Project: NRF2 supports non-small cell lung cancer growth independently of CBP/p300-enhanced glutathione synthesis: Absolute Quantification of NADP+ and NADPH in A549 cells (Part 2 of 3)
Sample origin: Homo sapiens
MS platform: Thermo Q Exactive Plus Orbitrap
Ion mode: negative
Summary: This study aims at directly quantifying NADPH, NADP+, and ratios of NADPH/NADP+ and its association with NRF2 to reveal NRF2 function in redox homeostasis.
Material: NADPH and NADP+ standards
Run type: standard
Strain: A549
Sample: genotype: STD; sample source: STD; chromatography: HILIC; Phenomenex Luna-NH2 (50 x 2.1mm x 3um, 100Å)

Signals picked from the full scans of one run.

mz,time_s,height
172.969,483,3.1e4
141.012,483,3.0e5
94.981,484,1.1e6
99.007,484,2.3e5
141.013,484,3.1e5
232.913,484,2.9e4
94.981,485,1.2e6
73.030,485,4.2e5
172.950,485,8.1e4
217.026,485,2.9e4
217.033,485,2.6e4
61.021,486,5.6e4
76.970,486,3.3e5
99.007,486,2.0e5
172.965,486,6.3e4
143.021,487,3.0e5
156.944,487,1.1e6
141.028,487,4.5e4
299.013,488,2.9e4
99.007,488,2.4e5
83.025,488,2.1e5
141.001,488,3.1e4
243.368,488,2.6e4
175.043,490,9.5e5
141.012,490,3.2e5
172.950,490,7.8e4
217.026,490,3.2e4
155.947,490,1.5e6
216.982,490,5.3e4
458.000,490,5.3e4
217.035,491,2.6e4
94.981,491,1.0e6
76.970,492,2.9e5
216.979,492,2.8e4
132.982,492,4.7e5
73.030,493,4.4e5
155.002,493,3.9e5
143.021,493,3.3e5
99.007,493,2.2e5
172.966,493,6.7e4
299.013,493,3.0e4
156.944,495,1.1e6
155.002,495,4.3e5
141.023,496,2.9e5
217.030,496,3.0e4
299.013,496,2.8e4
73.030,497,4.0e5
94.981,497,1.1e6
61.988,497,1.0e6
76.970,497,3.1e5
531.000,497,2.8e4
61.021,498,5.8e4
172.950,499,8.5e4
155.947,499,1.5e6
61.988,499,1.0e6
73.030,500,4.5e5
216.982,500,4.0e4
301.002,501,3.0e4
141.012,501,3.1e5
216.982,501,3.7e4
117.020,502,7.1e4
374.992,502,1.3e6
156.944,502,1.1e6
175.043,502,1.0e6
61.988,502,9.5e5
172.966,502,7.6e4
173.961,502,2.8e4
132.982,503,4.6e5
614.986,503,4.2e4
141.012,503,3.0e5
156.944,505,9.9e5
141.029,506,4.3e4
175.043,506,9.4e5
494.302,506,3.3e4
172.951,507,7.0e4
172.966,507,6.7e4
243.033,507,4.6e4
94.981,508,1.0e6
73.030,508,3.8e5
76.970,508,2.9e5
156.944,508,1.1e6
132.982,508,4.8e5
143.021,508,3.0e5
216.983,509,3.2e4
196.903,509,2.7e4
141.030,510,3.0e4
217.026,510,2.6e4
94.981,511,1.1e6
61.988,511,1.0e6
172.966,511,6.8e4
232.937,511,2.8e4
155.002,511,3.9e5
154.942,511,1.2e5
202.029,511,3.5e4
156.944,513,1.0e6
132.982,513,4.6e5
60.020,513,3.2e4
216.979,514,3.5e4
119.017,514,2.8e4
143.021,514,3.3e5
76.970,514,3.1e5
99.926,514,7.6e4
172.965,514,6.3e4
232.967,514,2.7e4
216.979,515,3.0e4
243.368,515,2.6e4
68.996,515,1.2e5
156.944,516,1.0e6
175.043,516,9.7e5
216.972,516,3.5e4
89.025,516,1.6e5
496.988,517,5.3e4
132.982,517,5.1e5
99.007,517,2.2e5
173.962,517,3.4e4
172.950,517,7.2e4
99.007,518,2.4e5
217.026,518,3.8e4
172.968,518,2.8e4
76.970,519,3.1e5
143.021,519,3.1e5
172.966,519,6.6e4
299.013,519,3.6e4
94.981,520,1.1e6
375.996,521,1.4e5
132.982,521,4.4e5
94.981,522,1.1e6
216.983,522,4.6e4
141.030,522,4.5e4
217.027,522,4.0e4
156.944,522,1.2e6
175.043,522,9.5e5
172.952,522,7.6e4
172.950,522,7.5e4
217.036,523,2.7e4
172.966,524,6.5e4
60.020,524,4.4e4
216.978,524,2.7e4
73.030,524,4.2e5
76.970,524,3.1e5
96.978,524,3.2e4
155.947,526,1.5e6
156.944,526,1.0e6
73.030,526,4.0e5
141.013,526,2.9e5
94.981,527,1.1e6
76.970,527,2.9e5
378.985,527,6.4e4
73.030,527,4.1e5
61.021,527,6.2e4
141.023,528,2.7e5
132.982,528,4.5e5
61.021,528,7.3e4
172.952,528,7.8e4
216.972,529,2.6e4
73.030,529,4.0e5
142.020,530,1.5e6
154.941,530,1.2e5
216.983,530,4.1e4
116.929,530,2.5e5
175.043,531,9.3e5
73.030,531,4.2e5
172.966,531,7.0e4
216.986,531,6.5e4
94.981,532,1.1e6
61.988,532,1.0e6
132.982,532,4.4e5
175.043,532,9.0e5
217.035,532,2.7e4
76.970,533,3.2e5
172.966,533,6.6e4
216.980,533,2.6e4
83.025,533,2.2e5
299.013,534,3.7e4
156.944,534,9.6e5
175.043,534,9.1e5
73.030,535,3.4e5
217.026,535,3.1e4
638.946,535,2.8e4
141.012,536,3.3e5
154.942,536,1.3e5
96.978,536,2.8e4
155.947,536,1.5e6
175.043,536,9.4e5
132.982,536,4.8e5
76.970,536,3.0e5
73.030,536,4.2e5
143.021,536,3.0e5
156.944,537,1.0e6
61.021,537,5.2e4
216.982,539,3.5e4
94.981,539,1.1e6
155.952,539,2.9e4
61.988,540,9.4e5
116.929,540,2.1e5
120.022,541,2.8e4
61.988,541,1.0e6
76.970,541,3.2e5
94.981,541,1.1e6
141.012,541,3.1e5
